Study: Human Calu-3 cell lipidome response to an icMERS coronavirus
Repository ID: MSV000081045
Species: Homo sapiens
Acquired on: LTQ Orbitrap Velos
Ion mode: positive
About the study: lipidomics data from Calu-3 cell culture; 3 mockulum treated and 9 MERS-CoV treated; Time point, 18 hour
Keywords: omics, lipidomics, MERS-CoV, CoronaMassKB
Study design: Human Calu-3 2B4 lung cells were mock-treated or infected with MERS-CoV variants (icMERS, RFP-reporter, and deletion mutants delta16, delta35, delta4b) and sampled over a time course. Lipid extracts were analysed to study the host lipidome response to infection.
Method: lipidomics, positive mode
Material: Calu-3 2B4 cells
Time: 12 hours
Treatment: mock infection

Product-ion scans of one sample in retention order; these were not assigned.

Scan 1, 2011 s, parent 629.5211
| Ion m/z | I(rel) |
| :-: | :-: |
| 363.2570 | 5 |
| 431.4014 | 6 |
| 475.4834 | 15 |
| 476.4885 | 18 |
| 517.5179 | 27 |
| 518.4785 | 100 |
| 543.4966 | 5 |

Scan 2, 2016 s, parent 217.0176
| Ion m/z | I(rel) |
| :-: | :-: |
| 114.0560 | 5 |
| 115.1043 | 5 |
| 129.0789 | 4 |
| 133.0711 | 4 |
| 155.0029 | 31 |
| 157.0543 | 100 |
| 157.9377 | 10 |
| 161.1887 | 7 |
| 173.1105 | 70 |
| 175.0851 | 6 |
| 175.9896 | 31 |
| 189.1255 | 3 |
| 199.1075 | 41 |

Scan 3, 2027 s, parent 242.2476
| Ion m/z | I(rel) |
| :-: | :-: |
| 83.1077 | 4 |
| 87.9452 | 3 |
| 97.1325 | 3 |
| 99.0304 | 4 |
| 102.1316 | 18 |
| 110.9954 | 3 |
| 144.0872 | 5 |
| 149.1516 | 7 |
| 154.1377 | 4 |
| 166.1660 | 4 |
| 168.1582 | 7 |
| 169.0784 | 5 |
| 172.1591 | 4 |
| 182.1339 | 32 |
| 183.0724 | 20 |
| 184.1794 | 4 |
| 187.1708 | 11 |
| 196.0279 | 12 |
| 197.2171 | 8 |
| 200.2114 | 19 |
| 206.0540 | 15 |
| 207.1103 | 23 |
| 224.2276 | 100 |
| 225.2740 | 59 |

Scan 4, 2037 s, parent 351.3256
| Ion m/z | I(rel) |
| :-: | :-: |
| 95.0853 | 60 |
| 97.1011 | 47 |
| 109.1012 | 72 |
| 111.1167 | 43 |
| 113.0597 | 37 |
| 123.1168 | 83 |
| 137.0964 | 21 |
| 137.1327 | 100 |
| 141.0912 | 36 |
| 151.1483 | 42 |
| 161.1333 | 15 |
| 163.1490 | 14 |
| 165.1274 | 26 |
| 165.1638 | 27 |
| 179.1434 | 19 |
| 179.1796 | 33 |
| 183.1382 | 100 |
| 193.1584 | 20 |
| 193.1955 | 15 |
| 197.1537 | 22 |
| 207.1746 | 25 |
| 221.1898 | 25 |
| 235.2068 | 14 |
| 249.2210 | 28 |
| 315.3049 | 25 |
| 333.3153 | 67 |
| 334.3175 | 21 |
| 351.3227 | 75 |

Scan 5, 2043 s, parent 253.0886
| Ion m/z | I(rel) |
| :-: | :-: |
| 83.0840 | 3 |
| 97.1168 | 7 |
| 110.9823 | 8 |
| 123.0321 | 6 |
| 127.1399 | 3 |
| 128.9532 | 4 |
| 137.1521 | 5 |
| 138.1012 | 5 |
| 151.0600 | 6 |
| 165.0700 | 3 |
| 168.9893 | 4 |
| 175.0865 | 4 |
| 177.0044 | 4 |
| 179.1269 | 3 |
| 180.9326 | 5 |
| 193.0728 | 50 |
| 194.0753 | 5 |
| 194.9556 | 56 |
| 196.0411 | 24 |
| 197.1697 | 6 |
| 207.0319 | 11 |
| 209.2683 | 4 |
| 210.9542 | 71 |
| 217.1423 | 9 |
| 225.1738 | 3 |
| 235.1258 | 100 |
| 236.2295 | 27 |

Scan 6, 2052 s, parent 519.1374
| Ion m/z | I(rel) |
| :-: | :-: |
| 221.0800 | 3 |
| 281.0208 | 78 |
| 299.1419 | 16 |
| 363.3685 | 6 |
| 364.3574 | 5 |
| 389.3539 | 4 |
| 423.7074 | 8 |
| 432.4279 | 11 |
| 433.4297 | 3 |
| 434.0359 | 4 |
| 445.4290 | 3 |
| 459.3301 | 10 |
| 460.0734 | 4 |
| 461.4034 | 15 |
| 462.2951 | 4 |
| 463.3895 | 3 |
| 475.3901 | 3 |
| 483.4023 | 6 |
| 501.3923 | 60 |
| 503.1571 | 100 |

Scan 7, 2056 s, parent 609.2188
| Ion m/z | I(rel) |
| :-: | :-: |
| 181.0037 | 8 |
| 197.0684 | 10 |
| 257.1249 | 8 |
| 355.0987 | 62 |
| 363.1981 | 8 |
| 393.0179 | 15 |
| 425.4406 | 8 |
| 465.5313 | 10 |
| 497.3558 | 9 |
| 505.5832 | 8 |
| 511.4268 | 13 |
| 519.3076 | 10 |
| 521.8247 | 11 |
| 524.2056 | 12 |
| 525.2113 | 11 |
| 534.5745 | 7 |
| 549.3790 | 40 |
| 550.6202 | 9 |
| 551.5201 | 58 |
| 552.5032 | 16 |
| 553.4106 | 23 |
| 563.4676 | 12 |
| 564.9913 | 21 |
| 573.4994 | 8 |
| 586.4444 | 12 |
| 590.8634 | 60 |
| 591.5635 | 100 |
| 592.4756 | 58 |

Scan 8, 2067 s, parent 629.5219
| Ion m/z | I(rel) |
| :-: | :-: |
| 363.2746 | 2 |
| 431.3372 | 19 |
| 461.3354 | 3 |
| 475.3994 | 8 |
| 487.3999 | 3 |
| 517.3979 | 37 |
| 543.4623 | 8 |
| 557.4778 | 1 |
| 614.5002 | 2 |
| 629.5228 | 100 |

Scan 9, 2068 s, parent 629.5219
| Ion m/z | I(rel) |
| :-: | :-: |
| 364.3264 | 4 |
| 431.4138 | 22 |
| 461.3988 | 5 |
| 475.4691 | 7 |
| 487.4512 | 9 |
| 517.4595 | 100 |
| 543.5057 | 16 |

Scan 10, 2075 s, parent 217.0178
| Ion m/z | I(rel) |
| :-: | :-: |
| 85.0188 | 3 |
| 113.9872 | 4 |
| 114.9757 | 4 |
| 129.1251 | 6 |
| 133.1042 | 4 |
| 155.0621 | 35 |
| 157.1076 | 100 |
| 158.0612 | 16 |
| 172.1227 | 4 |
| 173.0746 | 53 |
| 175.0914 | 4 |
| 175.9812 | 34 |
| 180.1740 | 3 |
| 189.2441 | 4 |
| 199.1474 | 53 |
| 200.0857 | 6 |

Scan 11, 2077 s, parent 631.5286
| Ion m/z | I(rel) |
| :-: | :-: |
| 364.2815 | 1 |
| 431.3373 | 1 |
| 432.3401 | 4 |
| 433.3438 | 3 |
| 454.9746 | 2 |
| 462.3394 | 1 |
| 475.3982 | 1 |
| 476.4041 | 2 |
| 477.4062 | 2 |
| 517.3991 | 2 |
| 518.4012 | 11 |
| 519.4033 | 14 |
| 544.4656 | 1 |
| 544.8915 | 1 |
| 545.4662 | 2 |
| 616.5091 | 1 |
| 631.5293 | 100 |

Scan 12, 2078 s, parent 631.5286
| Ion m/z | I(rel) |
| :-: | :-: |
| 432.4532 | 17 |
| 433.3472 | 14 |
| 463.4011 | 3 |
| 476.4419 | 8 |
| 477.5441 | 7 |
| 488.4778 | 4 |
| 489.4616 | 7 |
| 517.5050 | 9 |
| 518.4501 | 56 |
| 519.4486 | 100 |
| 520.4482 | 8 |
| 544.5590 | 7 |
| 545.5853 | 15 |
| 613.5202 | 6 |

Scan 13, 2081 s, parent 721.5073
| Ion m/z | I(rel) |
| :-: | :-: |
| 184.0074 | 22 |
| 363.3207 | 15 |
| 364.2928 | 13 |
| 415.9495 | 9 |
| 417.3446 | 11 |
| 433.1523 | 11 |
| 452.4803 | 12 |
| 480.2573 | 14 |
| 503.3802 | 10 |
| 532.3330 | 9 |
| 581.1501 | 9 |
| 597.6809 | 18 |
| 605.8170 | 10 |
| 623.5622 | 17 |
| 624.5662 | 16 |
| 635.9725 | 13 |
| 637.0245 | 18 |
| 659.1405 | 18 |
| 661.3887 | 37 |
| 663.2960 | 31 |
| 664.1799 | 12 |
| 676.8802 | 11 |
| 677.9598 | 16 |
| 678.8280 | 11 |
| 691.5197 | 13 |
| 703.4384 | 100 |
| 704.3157 | 31 |
| 705.5114 | 16 |

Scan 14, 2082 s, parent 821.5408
| Ion m/z | I(rel) |
| :-: | :-: |
| 384.2239 | 29 |
| 385.2157 | 37 |
| 464.4834 | 9 |
| 522.4809 | 7 |
| 539.4537 | 8 |
| 602.4683 | 53 |
| 603.4427 | 100 |
| 604.5228 | 29 |
| 628.1609 | 21 |
| 636.6345 | 14 |
| 684.7145 | 13 |
| 701.7129 | 8 |
| 707.1747 | 9 |
| 720.8624 | 15 |
| 723.6180 | 25 |
| 734.5817 | 18 |
| 735.6593 | 11 |
| 761.7877 | 33 |
| 762.5899 | 10 |
| 763.6794 | 35 |
| 774.9907 | 10 |
| 777.1583 | 8 |
| 778.0699 | 9 |
| 779.3440 | 9 |
| 790.7911 | 25 |
| 796.0668 | 11 |
| 801.6634 | 10 |
| 803.6480 | 37 |

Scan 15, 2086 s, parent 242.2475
| Ion m/z | I(rel) |
| :-: | :-: |
| 95.0804 | 5 |
| 100.1005 | 5 |
| 101.9393 | 10 |
| 108.0159 | 10 |
| 116.0871 | 9 |
| 121.0420 | 4 |
| 124.0480 | 9 |
| 128.0623 | 7 |
| 144.0708 | 5 |
| 161.1379 | 15 |
| 165.0793 | 15 |
| 181.1640 | 7 |
| 182.1115 | 20 |
| 183.9517 | 27 |
| 185.0647 | 13 |
| 188.1659 | 7 |
| 189.1397 | 5 |
| 196.2133 | 12 |
| 197.1747 | 22 |
| 199.2455 | 4 |
| 200.1502 | 24 |
| 201.0000 | 6 |
| 206.1380 | 15 |
| 207.1873 | 35 |
| 223.2033 | 4 |
| 224.1504 | 55 |
| 225.1606 | 100 |
| 233.9909 | 9 |

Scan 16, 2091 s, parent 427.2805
| Ion m/z | I(rel) |
| :-: | :-: |
| 128.9663 | 5 |
| 183.1451 | 1 |
| 185.0730 | 4 |
| 203.0626 | 2 |
| 211.2538 | 3 |
| 240.2286 | 1 |
| 251.1947 | 2 |
| 269.1170 | 27 |
| 287.2204 | 8 |
| 295.1791 | 1 |
| 297.1679 | 1 |
| 301.2097 | 2 |
| 313.2899 | 1 |
| 315.2289 | 10 |
| 329.2392 | 2 |
| 339.2408 | 2 |
| 342.0296 | 2 |
| 343.1636 | 2 |
| 367.2354 | 4 |
| 369.1450 | 3 |
| 371.2474 | 2 |
| 385.2482 | 1 |
| 391.3700 | 3 |
| 408.4573 | 2 |
| 409.3680 | 20 |
| 410.3323 | 3 |
| 418.3363 | 2 |
| 427.2843 | 100 |

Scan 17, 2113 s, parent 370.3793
| Ion m/z | I(rel) |
| :-: | :-: |
| 116.9681 | 11 |
| 195.0363 | 100 |
| 268.9498 | 6 |
| 310.9970 | 8 |
| 329.0081 | 8 |
| 352.3579 | 30 |
| 353.0439 | 4 |

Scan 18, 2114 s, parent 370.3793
| Ion m/z | I(rel) |
| :-: | :-: |
| 124.0055 | 3 |
| 194.9694 | 11 |
| 294.9907 | 5 |
| 310.2645 | 4 |
| 311.0776 | 4 |
| 317.3616 | 3 |
| 324.3360 | 4 |
| 328.9854 | 29 |
| 334.2868 | 9 |
| 335.2849 | 8 |
| 340.3443 | 5 |
| 352.3043 | 100 |
| 353.2638 | 20 |
| 355.0209 | 16 |

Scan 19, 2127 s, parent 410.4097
| Ion m/z | I(rel) |
| :-: | :-: |
| 95.0719 | 4 |
| 109.0755 | 4 |
| 112.1368 | 4 |
| 123.0942 | 5 |
| 137.0156 | 5 |
| 179.0902 | 3 |
| 195.2480 | 4 |
| 216.9666 | 75 |
| 248.2409 | 5 |
| 296.2941 | 4 |
| 320.3889 | 7 |
| 325.4004 | 13 |
| 327.2088 | 5 |
| 329.2991 | 4 |
| 336.3484 | 9 |
| 337.2492 | 5 |
| 349.3100 | 5 |
| 351.2877 | 18 |
| 353.3581 | 4 |
| 354.3597 | 5 |
| 367.2377 | 4 |
| 368.3725 | 12 |
| 374.4150 | 12 |
| 375.3045 | 9 |
| 378.3769 | 6 |
| 383.4052 | 9 |
| 392.3599 | 100 |
| 393.4256 | 42 |

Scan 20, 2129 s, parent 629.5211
| Ion m/z | I(rel) |
| :-: | :-: |
| 140.1071 | 1 |
| 363.2742 | 2 |
| 364.2793 | 1 |
| 431.3372 | 18 |
| 432.3400 | 14 |
| 461.3348 | 2 |
| 462.3372 | 2 |
| 475.3990 | 10 |
| 476.4025 | 8 |
| 487.4001 | 2 |
| 488.4036 | 2 |
| 517.3977 | 28 |
| 518.4003 | 33 |
| 543.4625 | 5 |
| 544.4650 | 8 |
| 556.4661 | 1 |
| 557.4751 | 2 |
| 558.4846 | 1 |
| 614.5024 | 1 |
| 615.5037 | 2 |
| 629.5225 | 100 |

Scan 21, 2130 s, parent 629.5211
| Ion m/z | I(rel) |
| :-: | :-: |
| 364.2832 | 4 |
| 365.2991 | 3 |
| 431.3374 | 19 |
| 432.3658 | 17 |
| 461.3385 | 4 |
| 462.4348 | 4 |
| 475.4364 | 7 |
| 476.4511 | 7 |
| 487.4320 | 6 |
| 488.4458 | 8 |
| 517.4344 | 71 |
| 518.4193 | 100 |
| 543.4991 | 11 |
| 544.5054 | 15 |

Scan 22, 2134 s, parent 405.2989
| Ion m/z | I(rel) |
| :-: | :-: |
| 71.0525 | 10 |
| 85.0997 | 33 |
| 99.0387 | 42 |
| 113.0290 | 40 |
| 127.0527 | 33 |
| 141.0743 | 50 |
| 148.9207 | 53 |
| 165.1314 | 4 |
| 209.0617 | 4 |
| 223.1245 | 6 |
| 247.0262 | 100 |
| 261.0537 | 88 |
| 265.1124 | 12 |
| 275.0339 | 57 |
| 279.0978 | 14 |
| 289.1252 | 58 |
| 293.2792 | 9 |
| 307.2048 | 15 |
| 319.8878 | 5 |
| 343.3374 | 4 |
| 345.2672 | 12 |
| 347.2593 | 5 |
| 349.3568 | 4 |
| 359.2726 | 4 |
| 361.4359 | 7 |
| 386.6879 | 3 |
| 387.3242 | 54 |
| 388.3698 | 8 |

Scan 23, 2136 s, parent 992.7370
| Ion m/z | I(rel) |
| :-: | :-: |
| 259.1260 | 11 |
| 277.1631 | 74 |
| 295.1723 | 59 |
| 333.2137 | 26 |
| 351.2150 | 36 |
| 369.2725 | 14 |
| 423.3542 | 8 |
| 489.4156 | 12 |
| 507.4510 | 10 |
| 515.3696 | 35 |
| 517.3644 | 32 |
| 533.4251 | 26 |
| 535.3869 | 39 |
| 543.4456 | 12 |
| 553.3986 | 19 |
| 561.4948 | 9 |
| 609.5807 | 8 |
| 627.5002 | 81 |
| 645.5082 | 100 |
| 663.5312 | 29 |
| 791.6547 | 10 |
| 809.5751 | 11 |
| 811.6584 | 10 |
| 829.6083 | 11 |
| 903.7839 | 12 |
| 921.7769 | 14 |
| 939.7567 | 10 |
| 975.8527 | 17 |

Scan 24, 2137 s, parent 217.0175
| Ion m/z | I(rel) |
| :-: | :-: |
| 111.0720 | 4 |
| 115.0782 | 8 |
| 118.9955 | 4 |
| 133.0434 | 5 |
| 155.0009 | 40 |
| 157.0105 | 100 |
| 158.0072 | 5 |
| 161.1902 | 8 |
| 173.1174 | 25 |
| 175.0354 | 5 |
| 175.9522 | 12 |
| 199.0461 | 50 |
| 200.0106 | 5 |

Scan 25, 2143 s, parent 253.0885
| Ion m/z | I(rel) |
| :-: | :-: |
| 59.0736 | 23 |
| 81.0914 | 3 |
| 123.0797 | 3 |
| 128.9501 | 7 |
| 138.1622 | 12 |
| 151.0613 | 5 |
| 153.1232 | 4 |
| 165.0235 | 4 |
| 168.9471 | 9 |
| 175.0745 | 5 |
| 176.9785 | 7 |
| 181.1842 | 5 |
| 189.0944 | 4 |
| 192.9918 | 31 |
| 195.1080 | 46 |
| 196.1131 | 15 |
| 197.1499 | 6 |
| 211.0301 | 55 |
| 217.2197 | 19 |
| 218.2457 | 3 |
| 235.2027 | 100 |
| 236.2683 | 15 |

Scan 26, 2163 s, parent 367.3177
| Ion m/z | I(rel) |
| :-: | :-: |
| 95.0857 | 6 |
| 97.0983 | 7 |
| 109.0373 | 10 |
| 111.1501 | 8 |
| 123.0643 | 16 |
| 125.0647 | 7 |
| 137.0791 | 6 |
| 149.0420 | 13 |
| 153.0867 | 8 |
| 165.0099 | 8 |
| 191.2032 | 8 |
| 227.1828 | 4 |
| 233.2721 | 6 |
| 237.1324 | 5 |
| 241.1428 | 6 |
| 265.2151 | 5 |
| 269.3056 | 5 |
| 282.3164 | 7 |
| 291.2394 | 9 |
| 293.0865 | 6 |
| 297.2773 | 11 |
| 307.3365 | 10 |
| 309.0459 | 25 |
| 311.2833 | 5 |
| 321.2271 | 7 |
| 331.3824 | 38 |
| 349.3705 | 100 |
| 350.2735 | 11 |

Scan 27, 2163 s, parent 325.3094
| Ion m/z | I(rel) |
| :-: | :-: |
| 95.0854 | 9 |
| 97.1011 | 8 |
| 103.0753 | 3 |
| 109.1012 | 9 |
| 111.1169 | 4 |
| 123.1168 | 7 |
| 137.1328 | 4 |
| 253.2529 | 17 |
| 271.2634 | 92 |
| 325.3081 | 100 |

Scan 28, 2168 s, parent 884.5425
| Ion m/z | I(rel) |
| :-: | :-: |
| 251.9226 | 15 |
| 283.2560 | 15 |
| 307.1113 | 11 |
| 531.4634 | 16 |
| 591.1608 | 14 |
| 624.5065 | 15 |
| 685.9579 | 28 |
| 699.7773 | 22 |
| 718.3782 | 13 |
| 725.6027 | 15 |
| 731.4617 | 17 |
| 735.8342 | 15 |
| 745.2062 | 12 |
| 750.9470 | 13 |
| 757.4549 | 12 |
| 779.2742 | 16 |
| 797.6290 | 100 |
| 798.6410 | 68 |
| 799.6973 | 43 |
| 800.3267 | 14 |
| 802.4100 | 14 |
| 825.2745 | 82 |
| 826.3901 | 42 |
| 827.8691 | 19 |
| 840.7213 | 11 |
| 866.2823 | 58 |
| 866.9512 | 41 |
| 867.6044 | 28 |

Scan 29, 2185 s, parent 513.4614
| Ion m/z | I(rel) |
| :-: | :-: |
| 195.1432 | 5 |
| 383.3093 | 8 |
| 387.4106 | 9 |
| 402.3052 | 31 |
| 405.3083 | 7 |
| 410.4142 | 9 |
| 421.2755 | 6 |
| 423.3429 | 5 |
| 425.3229 | 7 |
| 439.4975 | 6 |
| 451.1556 | 6 |
| 452.7684 | 9 |
| 453.4119 | 23 |
| 454.3170 | 6 |
| 454.9259 | 30 |
| 455.5274 | 14 |
| 456.3211 | 7 |
| 458.3044 | 98 |
| 461.2805 | 5 |
| 467.3496 | 9 |
| 471.3371 | 9 |
| 472.2955 | 11 |
| 477.2883 | 11 |
| 485.4863 | 6 |
| 495.3673 | 100 |
| 496.3594 | 74 |
| 497.3197 | 14 |
| 504.7965 | 14 |

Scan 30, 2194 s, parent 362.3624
| Ion m/z | I(rel) |
| :-: | :-: |
| 95.0847 | 43 |
| 103.0240 | 40 |
| 104.9927 | 83 |
| 108.9962 | 42 |
| 129.1574 | 49 |
| 141.9669 | 49 |
| 170.9179 | 42 |
| 180.8567 | 61 |
| 331.2787 | 46 |
| 339.8976 | 48 |
| 344.3226 | 51 |
| 345.3140 | 100 |
